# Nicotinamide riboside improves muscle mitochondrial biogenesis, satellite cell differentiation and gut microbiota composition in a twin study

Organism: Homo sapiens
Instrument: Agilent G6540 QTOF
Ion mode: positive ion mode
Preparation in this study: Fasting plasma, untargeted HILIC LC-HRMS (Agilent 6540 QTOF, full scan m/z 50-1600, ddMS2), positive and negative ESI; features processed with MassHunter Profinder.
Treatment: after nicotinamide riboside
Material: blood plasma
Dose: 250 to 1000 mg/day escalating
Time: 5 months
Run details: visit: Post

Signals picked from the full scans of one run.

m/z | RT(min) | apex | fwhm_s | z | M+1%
266.105 | 2.63 | 4.0e2 | 13 | - | -
209.102 | 2.64 | 1.7e3 | 4 | - | -
453.398 | 2.64 | 8.9e2 | 28 | - | -
199.130 | 2.64 | 7.2e2 | 17 | - | -
226.127 | 2.64 | 6.3e2 | 5 | - | -
565.566 | 2.64 | 6.0e2 | 43 | - | -
158.115 | 2.64 | 5.7e2 | 5 | - | -
309.225 | 2.64 | 4.1e2 | 4 | - | -
231.084 | 2.65 | 1.5e3 | 3 | - | -
483.408 | 2.65 | 1.4e3 | 51 | - | -
136.050 | 2.65 | 6.6e2 | 12 | - | -
158.067 | 2.65 | 5.7e2 | 10 | - | -
195.148 | 2.65 | 5.3e2 | 5 | - | -
364.308 | 2.65 | 4.3e2 | 6 | - | -
256.173 | 2.65 | 4.0e2 | 6 | - | -
280.238 | 2.65 | 3.9e2 | 6 | - | -
139.049 | 2.65 | 3.9e2 | 5 | - | -
302.204 | 2.65 | 3.7e2 | 2 | - | -
226.178 | 2.66 | 8.6e2 | 6 | - | -
242.222 | 2.66 | 7.6e2 | 14 | - | -
659.517 | 2.66 | 5.6e2 | 2 | - | -
365.342 | 2.66 | 5.0e2 | 6 | - | -
146.117 | 2.66 | 4.5e2 | 4 | - | -
214.181 | 2.66 | 4.3e2 | 6 | - | -
276.193 | 2.67 | 9.6e2 | 10 | - | -
316.322 | 2.67 | 6.1e2 | 14 | - | -
283.175 | 2.67 | 5.0e2 | 13 | - | -
566.569 | 2.67 | 4.7e2 | 3 | - | -
340.349 | 2.67 | 4.1e2 | 5 | - | -
645.497 | 2.67 | 3.7e2 | 15 | - | -
227.175 | 2.68 | 1.5e3 | 59 | - | -
257.222 | 2.68 | 7.0e2 | 9 | - | -
454.373 | 2.68 | 5.0e2 | 7 | - | -
290.284 | 2.68 | 4.1e2 | 18 | - | -
119.090 | 2.70 | 6.6e2 | 5 | - | -
615.493 | 2.70 | 4.8e2 | 5 | - | -
195.186 | 2.71 | 5.8e2 | 4 | - | -
169.133 | 2.72 | 4.6e2 | 5 | - | -
498.401 | 2.73 | 4.7e2 | 15 | - | -
127.085 | 2.73 | 4.7e2 | 7 | - | -
